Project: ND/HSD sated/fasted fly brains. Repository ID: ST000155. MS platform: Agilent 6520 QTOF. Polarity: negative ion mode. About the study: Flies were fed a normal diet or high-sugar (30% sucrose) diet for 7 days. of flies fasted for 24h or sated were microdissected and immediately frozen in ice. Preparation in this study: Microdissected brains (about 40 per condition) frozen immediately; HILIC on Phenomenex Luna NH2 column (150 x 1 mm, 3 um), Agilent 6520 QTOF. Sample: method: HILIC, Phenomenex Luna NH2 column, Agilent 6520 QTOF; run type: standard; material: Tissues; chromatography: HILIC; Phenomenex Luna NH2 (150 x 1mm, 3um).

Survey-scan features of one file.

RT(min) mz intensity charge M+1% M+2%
22.02 414.864 1.3e3 - - -
22.05 194.907 1.6e3 - - -
22.12 121.130 1.4e3 - - -
22.20 287.913 1.3e3 - - -
22.22 245.956 4.6e3 - - -
22.22 323.933 4.4e3 1 17 -
22.22 322.928 1.9e3 - - -
22.23 167.978 5.1e3 - - -
22.23 156.944 4.3e3 - - -
22.23 401.910 2.6e3 - - -
22.23 227.945 2.4e3 - - -
22.23 166.975 2.2e3 - - -
22.23 479.886 1.9e3 1 32 -
22.23 244.953 1.8e3 - - -
22.23 149.967 1.6e3 - - -
22.25 78.960 2.8e3 - - -
22.30 194.936 1.4e3 - - -
22.38 398.866 1.5e3 - - -
22.40 155.947 3.9e3 - - -
22.45 366.887 1.6e3 - - -
22.50 176.046 1.5e3 - - -
22.60 413.825 1.3e3 - - -
22.62 372.865 1.9e3 - - -
22.65 191.019 3.7e3 - - -
22.65 214.914 1.9e3 - - -
22.67 395.872 1.5e3 - - -
22.70 398.862 1.4e3 - - -
22.72 414.870 1.8e3 - - -
22.78 426.022 1.4e4 1 15 4
22.80 503.999 2.5e3 1 27 -
22.83 414.862 1.6e3 1 34 -
22.83 343.997 1.3e3 - - -
22.90 414.873 2.0e3 - - -
22.93 275.018 1.5e3 - - -
22.95 287.910 1.3e3 - - -
23.00 194.937 1.4e3 - - -
23.05 366.889 1.4e3 - - -
23.15 196.905 1.5e3 - - -
23.20 338.989 4.7e3 1 8 -
23.20 192.904 2.3e3 - - -
23.20 275.020 1.5e3 - - -
23.22 345.009 4.8e3 - - -
23.23 414.872 2.1e3 - - -
23.25 272.881 1.3e3 - - -
23.27 186.975 2.0e3 - - -
23.28 176.044 1.3e3 - - -
23.33 234.921 4.2e3 - - -
23.35 257.923 1.4e3 - - -
23.40 196.907 1.6e3 - - -
23.47 311.902 2.1e3 - - -
23.52 132.937 2.5e3 - - -
23.52 536.807 1.4e3 - - -
23.55 194.936 1.6e3 - - -
23.55 353.857 1.5e3 - - -
23.65 196.905 1.6e3 - - -
23.68 413.826 1.4e3 - - -
23.72 275.017 1.5e3 - - -
23.87 338.897 2.4e3 - - -
23.88 330.902 1.5e3 - - -
23.92 387.551 1.4e3 2 38 -
23.95 442.016 9.4e3 1 11 4
23.95 552.813 1.8e3 - - -
23.95 519.996 1.3e3 - - -
23.97 403.556 1.5e4 2 33 -
23.97 808.118 8.0e3 1 34 15
23.97 433.538 1.3e3 - - -
23.98 396.865 8.8e3 - - -
23.98 474.842 7.7e3 - - -
23.98 194.906 1.9e3 - - -
24.35 194.936 1.3e3 - - -
24.70 552.814 1.7e3 - - -
24.77 311.901 2.6e3 - - -
24.78 186.975 1.6e3 - - -
24.80 288.910 3.4e3 - - -
24.82 192.904 2.8e3 - - -
24.82 395.869 2.6e3 - - -
24.82 137.937 1.5e3 - - -
24.82 413.825 1.4e3 - - -
24.83 172.958 7.5e4 - - -
24.83 210.922 4.4e3 - - -
24.83 270.882 3.0e3 1 18 -
24.83 212.912 1.5e3 - - -
24.85 154.948 4.6e4 - - -
24.85 336.899 1.3e4 - - -
24.85 174.955 7.6e3 - - -
24.85 312.898 3.0e3 - - -
24.85 194.938 1.5e3 - - -
24.85 366.886 1.4e3 - - -
24.87 166.023 3.1e3 - - -
24.87 594.775 1.7e3 - - -
24.88 372.866 2.3e3 - - -
24.92 335.902 3.3e3 - - -
24.95 196.904 1.7e3 - - -
25.08 191.022 1.8e3 - - -
25.23 194.935 1.4e3 - - -
25.25 194.905 1.7e3 1 19 -
25.52 353.858 1.6e3 - - -
25.60 194.906 1.7e3 - - -
25.63 535.809 1.8e3 - - -
25.63 432.832 1.3e3 - - -
25.65 338.897 2.4e3 - - -
25.67 413.829 1.3e3 - - -
25.68 191.020 1.8e3 - - -
25.68 366.884 1.5e3 - - -
25.72 536.807 1.6e3 - - -
25.73 353.859 2.0e3 - - -
25.75 210.921 4.5e3 - - -
25.78 212.912 1.5e3 - - -
26.07 352.858 7.0e3 - - -
26.08 430.835 3.6e3 - - -
26.17 191.020 1.7e3 - - -
26.22 173.958 8.0e3 - - -
26.23 473.845 2.1e3 - - -
26.33 534.809 4.2e3 - - -
26.35 426.022 2.8e3 1 17 -
26.37 137.937 1.6e3 - - -
26.38 505.988 7.9e3 1 14 -
26.38 258.921 4.1e3 - - -
26.38 414.869 2.6e3 - - -
26.38 413.824 1.5e3 - - -
26.38 543.944 1.5e3 - - -
26.40 274.881 3.6e3 - - -
26.40 397.865 2.9e3 - - -
26.42 398.863 2.3e3 - - -
26.47 192.904 2.1e3 - - -
26.47 432.833 1.4e3 - - -
26.48 476.840 2.3e3 - - -
26.52 475.842 3.3e3 - - -
26.52 456.832 2.7e3 - - -
26.52 353.858 1.9e3 - - -
26.58 194.937 1.5e3 - - -
26.60 176.045 1.3e3 - - -
26.63 412.825 4.4e3 - - -
26.67 490.801 3.0e3 - - -
26.93 550.768 1.9e3 - - -
26.93 194.909 1.8e3 - - -
27.00 311.902 2.4e3 - - -
27.00 414.869 2.4e3 - - -
27.00 413.825 1.3e3 - - -
27.02 354.856 1.8e3 - - -
27.02 431.834 1.5e3 - - -
27.03 233.925 5.7e3 - - -
27.08 292.892 2.1e4 - - -
27.08 136.937 1.2e4 - - -
27.08 370.868 8.6e3 1 26 -
27.08 155.947 5.7e3 - - -
27.08 253.023 1.3e3 - - -
27.10 310.902 1.1e4 - - -
27.10 214.914 2.4e3 - - -
27.13 234.922 4.8e3 - - -
27.15 294.889 4.6e3 - - -
27.15 337.899 3.1e3 - - -
27.17 225.011 1.1e4 2 20 -
27.17 226.009 1.5e3 2 36 -
27.20 196.904 1.7e3 - - -
27.20 226.011 1.6e3 2 33 -
27.22 156.946 4.0e3 - - -
27.27 293.891 4.7e3 - - -
27.33 235.181 1.8e3 - - -
27.40 287.913 1.7e3 - - -
27.43 281.249 2.2e3 1 31 -
27.52 270.882 2.3e3 - - -
27.52 293.176 1.7e3 - - -
27.53 364.889 4.3e3 - - -
27.55 248.973 1.3e4 - - -
27.57 215.346 2.0e3 - - -
27.57 215.679 1.5e3 - - -
27.58 255.234 7.3e3 1 18 -
27.58 366.887 2.4e3 - - -
27.58 372.866 1.9e3 1 35 -
27.62 287.911 2.2e3 - - -
27.65 323.022 2.9e3 - - -
27.67 215.013 5.0e3 3 45 -
27.67 283.265 3.4e3 1 23 -
27.73 285.100 1.5e3 - - -
27.78 442.866 1.5e3 - - -
27.80 342.001 1.4e3 2 44 -
27.82 194.905 1.8e3 - - -
27.83 215.347 2.5e3 - - -
27.87 354.852 1.4e3 - - -
27.88 270.881 2.5e3 - - -
27.92 193.054 1.4e3 - - -
27.95 398.862 1.6e3 - - -
27.97 232.925 3.2e4 - - -
27.97 414.869 1.9e3 - - -
27.97 196.904 1.7e3 - - -
27.98 335.901 2.6e3 - - -
28.00 210.926 5.4e3 - - -
28.00 215.680 1.6e3 - - -
28.00 235.183 1.5e3 - - -
28.02 150.935 1.5e3 - - -
28.03 270.884 2.2e3 - - -
28.03 166.025 1.3e3 - - -
28.05 286.912 1.3e4 - - -
28.05 253.019 1.5e3 - - -
28.07 186.974 2.0e3 - - -
28.07 338.897 2.0e3 - - -
28.10 247.042 1.4e3 - - -
28.13 338.896 1.7e3 - - -
28.15 288.909 6.3e3 - - -
